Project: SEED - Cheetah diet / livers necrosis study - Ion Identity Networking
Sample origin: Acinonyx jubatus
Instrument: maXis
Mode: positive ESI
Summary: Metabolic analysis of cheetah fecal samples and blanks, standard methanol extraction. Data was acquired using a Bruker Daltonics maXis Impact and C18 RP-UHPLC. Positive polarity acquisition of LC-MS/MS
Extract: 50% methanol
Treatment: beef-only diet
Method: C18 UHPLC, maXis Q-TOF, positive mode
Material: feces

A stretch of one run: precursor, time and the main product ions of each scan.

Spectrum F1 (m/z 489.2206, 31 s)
STRONG (over 40%): 223.0714, 195.0765 | MEDIUM (10 to 40%): 224.0753, 132.0657 | WEAK (up to 10%): 294.1461, 196.0785, 322.1385, 213.0847, 161.0737, 295.1461, 162.0742, 181.1004, 260.1351, 133.0745

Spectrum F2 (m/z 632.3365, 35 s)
STRONG (over 40%): 632.3377 | MEDIUM (10 to 40%): 175.1199 | WEAK (up to 10%): 503.2976, 233.1308, 173.1293, 271.1766, 327.1278, 245.1115, 377.1571, 345.1443, 158.0938, 412.2206, 474.2016, 136.0756

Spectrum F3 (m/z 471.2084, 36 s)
STRONG (over 40%): 223.0721, 195.0772 | MEDIUM (10 to 40%): 224.0758, 132.0664 | WEAK (up to 10%): 294.1470, 322.1380, 133.0721, 232.1464, 237.1175, 173.0921, 437.2025, 265.1161

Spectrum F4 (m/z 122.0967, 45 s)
STRONG (over 40%): 105.0704, 103.0541, 79.0550, 77.0390 | MEDIUM (10 to 40%): 105.0450, 95.0502, 104.0599 | WEAK (up to 10%): 106.0744, 80.0555, 78.0440

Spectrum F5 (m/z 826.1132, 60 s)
STRONG (over 40%): 622.0298 | MEDIUM (10 to 40%): 188.0717, 623.0319, 205.0984 | WEAK (up to 10%): 189.0750, 624.0405

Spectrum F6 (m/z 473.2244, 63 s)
STRONG (over 40%): 223.0715, 195.0766 | MEDIUM (10 to 40%): 294.1463, 224.0747, 116.0720 | WEAK (up to 10%): 322.1398, 196.0806, 122.0568, 126.0577, 323.1418, 295.1453

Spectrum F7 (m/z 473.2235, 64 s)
STRONG (over 40%): 223.0714, 195.0772 | MEDIUM (10 to 40%): 224.0758, 116.0706 | WEAK (up to 10%): 196.0783, 322.1413, 294.1467, 232.1458, 213.0893, 225.0746, 122.0605, 295.1470

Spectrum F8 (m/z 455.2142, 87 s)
STRONG (over 40%): 223.0715, 195.0772 | MEDIUM (10 to 40%): 224.0751, 116.0702 | WEAK (up to 10%): 294.1440, 196.0805, 161.0695, 122.0612, 232.1461, 295.1462, 322.1379, 120.0432, 72.0814, 213.0838

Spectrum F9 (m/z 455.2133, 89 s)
STRONG (over 40%): 223.0719, 195.0766 | MEDIUM (10 to 40%): 116.0703, 224.0746, 196.0807, 294.1451 | WEAK (up to 10%): 232.1452, 322.1393, 161.0694, 213.0880, 295.1474, 166.0520, 149.0679, 133.0786

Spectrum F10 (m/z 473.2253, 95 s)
STRONG (over 40%): 223.0704, 195.0781 | MEDIUM (10 to 40%): 294.1489, 224.0774 | WEAK (up to 10%): 187.1071, 116.0729, 322.1405, 196.0775, 213.0859, 177.0681

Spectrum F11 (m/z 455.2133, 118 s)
STRONG (over 40%): 223.0723, 195.0765 | MEDIUM (10 to 40%): 224.0744, 122.0611 | WEAK (up to 10%): 116.0705, 294.1443, 196.0810, 322.1452, 232.1463, 161.0718, 213.0853, 166.0513, 241.0795

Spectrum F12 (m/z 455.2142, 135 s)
STRONG (over 40%): 223.0711, 195.0764 | MEDIUM (10 to 40%): 116.0709, 224.0753, 294.1451, 196.0809 | WEAK (up to 10%): 322.1382, 166.0519, 167.0820, 161.0710, 232.1446, 213.0869, 295.1514, 122.0615

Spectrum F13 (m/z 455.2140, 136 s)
STRONG (over 40%): 223.0718, 195.0769 | MEDIUM (10 to 40%): 224.0754, 116.0706, 294.1444 | WEAK (up to 10%): 196.0789, 322.1379, 122.0596, 232.1425, 295.1489, 215.1411, 120.0464

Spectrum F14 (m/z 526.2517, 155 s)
STRONG (over 40%): 294.1077, 266.1128 | MEDIUM (10 to 40%): 365.1834, 393.1778, 237.0876, 295.1115, 116.0714 | WEAK (up to 10%): 366.1856, 248.1052, 173.0908, 120.0424, 276.0985, 394.1788, 155.0814

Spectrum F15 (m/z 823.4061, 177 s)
STRONG (over 40%): 214.1201, 529.3331, 343.1627, 244.0927, 823.4158, 246.1808, 530.3380, 616.3613, 313.1497, 805.3333 | MEDIUM (10 to 40%): 557.2198, 197.0932, 186.1241, 674.2964

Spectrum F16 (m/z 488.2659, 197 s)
STRONG (over 40%): 187.1442 | MEDIUM (10 to 40%): 212.1018, 86.0969, 175.1193, 188.1467, 223.0714 | WEAK (up to 10%): 213.0881, 359.1719, 215.1390, 234.1258, 271.1736, 70.0661, 201.1245, 116.0689

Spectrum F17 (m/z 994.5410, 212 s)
STRONG (over 40%): 768.3760 | MEDIUM (10 to 40%): 769.3777, 994.5468, 173.0911, 189.0883 | WEAK (up to 10%): 303.1699, 329.1765, 230.1148, 70.0658, 804.4271, 486.2302, 227.1751, 136.0752, 671.3251

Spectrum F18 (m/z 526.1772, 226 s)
STRONG (over 40%): 503.1624, 485.1516 | MEDIUM (10 to 40%): 504.1660, 486.1538 | WEAK (up to 10%): 405.1936, 505.1628, 387.1830, 369.1741, 487.1517, 521.1666, 423.2044, 467.1395, 388.1860, 196.9437

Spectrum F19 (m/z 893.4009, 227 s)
STRONG (over 40%): 331.2263, 349.2384 | MEDIUM (10 to 40%): 332.2308, 271.2046, 350.2391 | WEAK (up to 10%): 313.2153, 244.1274, 173.0971, 283.2067, 295.2054, 351.2457, 230.1148, 371.2180, 116.0706

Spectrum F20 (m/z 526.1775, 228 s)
STRONG (over 40%): 503.1603, 485.1515 | MEDIUM (10 to 40%): 504.1652, 486.1559, 521.1755, 505.1661 | WEAK (up to 10%): 387.1850, 86.0962, 487.1482, 467.1441, 411.2046, 357.1747, 143.1164, 393.1945

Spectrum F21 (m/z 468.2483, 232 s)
STRONG (over 40%): 344.1730 | MEDIUM (10 to 40%): 345.1751, 343.1640, 285.1610 | WEAK (up to 10%): 468.2496, 286.1624, 271.1465, 346.1765, 110.0713, 211.1228, 283.1426

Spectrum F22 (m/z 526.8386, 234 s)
STRONG (over 40%): 277.0478, 274.0381, 283.0437 | MEDIUM (10 to 40%): 255.0647, 311.0257 | WEAK (up to 10%): 401.0659, 329.0314, 257.0801, 293.0136, 256.0676, 275.0431, 173.0897, 330.0359, 295.0601

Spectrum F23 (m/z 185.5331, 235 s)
STRONG (over 40%): 174.0257, 165.0199, 147.0099 | MEDIUM (10 to 40%): 152.0623, 156.0144, 181.0639, 137.0223, 183.0303, 84.9597, 138.0048 | WEAK (up to 10%): 118.0416, 155.0395

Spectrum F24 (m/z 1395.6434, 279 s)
STRONG (over 40%): 169.0491, 439.3570, 289.0920 | MEDIUM (10 to 40%): 229.0701, 109.0294, 163.0606, 421.3485, 457.3683, 290.0931 | WEAK (up to 10%): 422.3498, 458.3732, 421.1306, 440.3590, 141.0202

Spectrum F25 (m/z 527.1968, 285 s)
STRONG (over 40%): 411.2212, 527.1995, 393.2096, 429.2308 | MEDIUM (10 to 40%): 447.2431, 412.2238, 509.1877, 394.2167, 430.2312, 465.2519, 491.1794 | WEAK (up to 10%): 510.1918, 448.2422, 492.1786

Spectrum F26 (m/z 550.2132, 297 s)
STRONG (over 40%): 527.1973, 447.2397, 429.2326, 509.1869 | MEDIUM (10 to 40%): 411.2198, 545.2052, 528.2012, 448.2403, 510.1874 | WEAK (up to 10%): 430.2336, 529.1951, 412.2210, 393.2094, 355.2623

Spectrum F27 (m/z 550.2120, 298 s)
STRONG (over 40%): 527.1968, 447.2431, 429.2327, 411.2222, 509.1887 | MEDIUM (10 to 40%): 528.2021, 448.2482, 510.1930, 412.2221, 430.2355, 395.2230, 529.2020, 530.2132, 493.1877

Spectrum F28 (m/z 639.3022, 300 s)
STRONG (over 40%): 301.1546 | MEDIUM (10 to 40%): 302.1570, 431.1803 | WEAK (up to 10%): 432.1873, 639.3019, 289.1534, 413.1742, 538.2518, 603.2783, 303.1341, 504.2666, 621.2890, 303.1666, 539.2574

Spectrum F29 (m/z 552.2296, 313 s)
STRONG (over 40%): 511.2024, 413.2358, 493.1921, 529.2133, 395.2262 | MEDIUM (10 to 40%): 431.2461, 414.2394, 512.2041, 494.1982, 530.2149, 396.2298, 547.2264, 357.2818 | WEAK (up to 10%): 513.2007

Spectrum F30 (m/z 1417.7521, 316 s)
STRONG (over 40%): 357.2789 | MEDIUM (10 to 40%): 358.2824, 375.2892 | WEAK (up to 10%): 767.5808, 847.5328, 376.2938, 865.5475, 339.2712, 866.5491, 359.2870, 749.5703, 768.5839, 848.5468, 785.5885

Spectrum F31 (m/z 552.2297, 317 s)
STRONG (over 40%): 413.2365, 511.2023, 529.2124, 493.1906, 395.2253 | MEDIUM (10 to 40%): 431.2480, 512.2020, 547.2235, 414.2377, 494.1964, 530.2198, 396.2311, 357.2774, 513.2050

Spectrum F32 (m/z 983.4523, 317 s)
STRONG (over 40%): 397.2719, 885.4854, 886.4903 | MEDIUM (10 to 40%): 529.2067, 398.2750, 357.2766, 511.2041, 547.2296, 530.2178 | WEAK (up to 10%): 887.4854, 508.3695, 788.5273, 787.5251, 142.9405

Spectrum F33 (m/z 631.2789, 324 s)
STRONG (over 40%): 631.2792, 347.1264, 365.1397, 329.1176 | MEDIUM (10 to 40%): 508.2103, 366.1441, 180.1012, 348.1336, 509.2111, 506.1979, 629.4017, 303.1692, 383.1285 | WEAK (up to 10%): 452.1877

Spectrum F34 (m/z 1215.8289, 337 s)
STRONG (over 40%): 823.5381, 824.5419 | MEDIUM (10 to 40%): 825.5438 | WEAK (up to 10%): 841.5478, 805.5287, 1215.8282, 842.5522, 806.5331, 431.2477, 826.5497

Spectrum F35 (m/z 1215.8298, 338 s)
STRONG (over 40%): 823.5378, 824.5416 | MEDIUM (10 to 40%): 825.5443 | WEAK (up to 10%): 826.5461, 805.5291, 1215.8295

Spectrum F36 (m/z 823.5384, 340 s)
STRONG (over 40%): 821.5198, 823.5339 | MEDIUM (10 to 40%): 435.2509, 431.2426, 429.2358, 624.8675, 465.2537, 449.2550, 430.2438, 447.2428, 624.3694, 625.8716, 625.3779, 820.5117

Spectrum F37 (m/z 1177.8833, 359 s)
STRONG (over 40%): 357.2793 | MEDIUM (10 to 40%): 358.2823, 375.2893, 785.5913, 786.5947 | WEAK (up to 10%): 339.2685, 376.2928, 359.2854, 767.5811, 787.5981, 393.2996, 768.5847, 340.2719

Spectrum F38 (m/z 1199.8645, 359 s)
STRONG (over 40%): 415.2820 | MEDIUM (10 to 40%): 416.2856, 807.5735, 433.2928, 808.5775 | WEAK (up to 10%): 417.2884, 434.2963, 809.5798, 608.4197

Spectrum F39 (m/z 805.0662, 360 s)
STRONG (over 40%): 415.2818 | MEDIUM (10 to 40%): 357.2791, 416.2849, 433.2923 | WEAK (up to 10%): 358.2825, 608.4189, 608.9203, 434.2957, 417.2890

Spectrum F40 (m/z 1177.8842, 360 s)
STRONG (over 40%): 357.2788, 358.2822 | MEDIUM (10 to 40%): 375.2891, 785.5912, 786.5947, 339.2681, 376.2924 | WEAK (up to 10%): 359.2851, 767.5809, 787.5981, 393.2995, 340.2715, 768.5837, 243.2107

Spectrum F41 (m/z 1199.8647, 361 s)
STRONG (over 40%): 415.2820 | MEDIUM (10 to 40%): 416.2854, 807.5734, 433.2924, 808.5769 | WEAK (up to 10%): 417.2885, 434.2964, 809.5806

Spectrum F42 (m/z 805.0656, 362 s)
STRONG (over 40%): 415.2813 | MEDIUM (10 to 40%): 357.2787, 413.2657, 416.2849, 433.2914 | WEAK (up to 10%): 358.2819, 414.2685, 608.4188, 608.9198, 434.2958, 417.2885, 609.4193

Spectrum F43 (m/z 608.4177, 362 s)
STRONG (over 40%): 357.2785 | MEDIUM (10 to 40%): 431.2478, 449.2575, 358.2827, 467.2679, 447.2417, 429.2315, 432.2493 | WEAK (up to 10%): 450.2628, 413.2375, 247.1696, 359.2870, 215.1803, 161.1317

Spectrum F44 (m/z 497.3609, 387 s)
STRONG (over 40%): 497.3586 | WEAK (up to 10%): 439.3577, 149.1313, 109.1017, 161.1316, 135.1190, 457.3669, 189.1664, 215.1779, 133.0985, 381.3137, 197.1338, 95.0849, 107.0868

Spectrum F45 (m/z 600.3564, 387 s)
STRONG (over 40%): 577.3401, 578.3457 | MEDIUM (10 to 40%): 595.3514, 559.3291, 596.3536 | WEAK (up to 10%): 560.3387, 579.3466, 561.3402, 577.2534, 597.3718

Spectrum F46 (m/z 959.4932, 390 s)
STRONG (over 40%): 959.5029 | WEAK (up to 10%): 959.4041

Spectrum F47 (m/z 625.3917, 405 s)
STRONG (over 40%): 622.0277 | MEDIUM (10 to 40%): 623.0305, 540.0041 | WEAK (up to 10%): 477.9907, 393.9722, 558.0181, 455.9858, 475.9951, 541.0065

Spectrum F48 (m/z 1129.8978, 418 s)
STRONG (over 40%): 359.2935 | MEDIUM (10 to 40%): 360.2965, 341.2829 | WEAK (up to 10%): 323.2725, 342.2882, 263.2006, 245.2256, 195.1374, 223.1721, 135.1174, 735.5898, 181.1193, 191.1776, 177.1649

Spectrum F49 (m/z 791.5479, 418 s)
STRONG (over 40%): 451.2726, 433.2624, 791.5479, 415.2528 | MEDIUM (10 to 40%): 434.2610, 452.2780, 416.2525 | WEAK (up to 10%): 397.2417, 453.2704, 359.2906, 365.3329, 417.2505

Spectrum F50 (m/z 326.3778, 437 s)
STRONG (over 40%): 326.3770 | MEDIUM (10 to 40%): 186.2224

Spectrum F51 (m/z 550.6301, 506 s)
STRONG (over 40%): 550.6288, 355.0690 | MEDIUM (10 to 40%): 223.0630, 299.0641, 225.0432, 285.0105 | WEAK (up to 10%): 356.0674, 281.0534, 267.0006, 371.1032, 298.3448, 311.2928, 224.0655, 359.0228

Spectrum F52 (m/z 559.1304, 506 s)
STRONG (over 40%): 559.1296 | WEAK (up to 10%): 223.0626, 357.0668, 287.0096, 301.0588, 281.0541, 225.0569, 285.0113, 224.0656, 288.0047, 355.0695, 199.1298, 286.0079, 227.0335

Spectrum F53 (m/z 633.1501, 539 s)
STRONG (over 40%): 633.1495 | MEDIUM (10 to 40%): 357.0665 | WEAK (up to 10%): 223.0644, 355.0698, 356.0689, 225.0461, 299.0596, 285.0112, 287.0089, 358.0675, 361.0268, 301.0576, 283.0484, 224.0668

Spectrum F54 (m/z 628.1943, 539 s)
STRONG (over 40%): 355.0710, 223.0645, 299.0612 | MEDIUM (10 to 40%): 356.0703, 285.0095, 371.1010, 281.0500, 225.0435, 359.0298, 266.9982, 224.0639, 357.0684, 372.1023 | WEAK (up to 10%): 286.0090

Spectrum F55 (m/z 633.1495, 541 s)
STRONG (over 40%): 633.1487 | MEDIUM (10 to 40%): 357.0683 | WEAK (up to 10%): 356.0702, 355.0692, 223.0650, 227.0376, 73.0465, 224.0622, 225.0444, 301.0557, 281.0529, 299.0614, 361.0300, 287.0129

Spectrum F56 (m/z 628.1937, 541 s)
STRONG (over 40%): 355.0694, 285.0100, 299.0616, 223.0623 | MEDIUM (10 to 40%): 356.0727, 371.0988, 225.0423, 281.0493, 357.0714, 359.0305, 266.9976, 360.0342, 207.0358, 224.0643

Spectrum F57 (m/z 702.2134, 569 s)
STRONG (over 40%): 355.0695, 299.0616 | MEDIUM (10 to 40%): 223.0638, 359.0277, 356.0699, 285.0095, 371.1006, 429.0888, 357.0676, 225.0444, 281.0502, 341.0186, 266.9986, 360.0284

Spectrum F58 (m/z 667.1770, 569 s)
STRONG (over 40%): 359.0294, 311.2938, 341.0187 | MEDIUM (10 to 40%): 239.0940, 355.0674, 360.0297, 225.0447, 429.0882, 285.0096, 342.0173, 149.0454, 147.0649, 221.0864, 343.0102

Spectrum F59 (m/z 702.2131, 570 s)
STRONG (over 40%): 355.0706, 223.0638, 359.0278 | MEDIUM (10 to 40%): 299.0610, 356.0710, 429.0887, 285.0090, 371.1008, 357.0636, 281.0533, 225.0470, 266.9989, 224.0636, 360.0287

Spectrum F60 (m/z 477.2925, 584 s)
STRONG (over 40%): 253.0432, 309.1050 | MEDIUM (10 to 40%): 365.1633, 254.0442, 366.1711, 307.1127 | WEAK (up to 10%): 271.0563, 147.1161, 310.1038, 461.2647, 363.1715, 251.0433, 184.8923, 383.1815
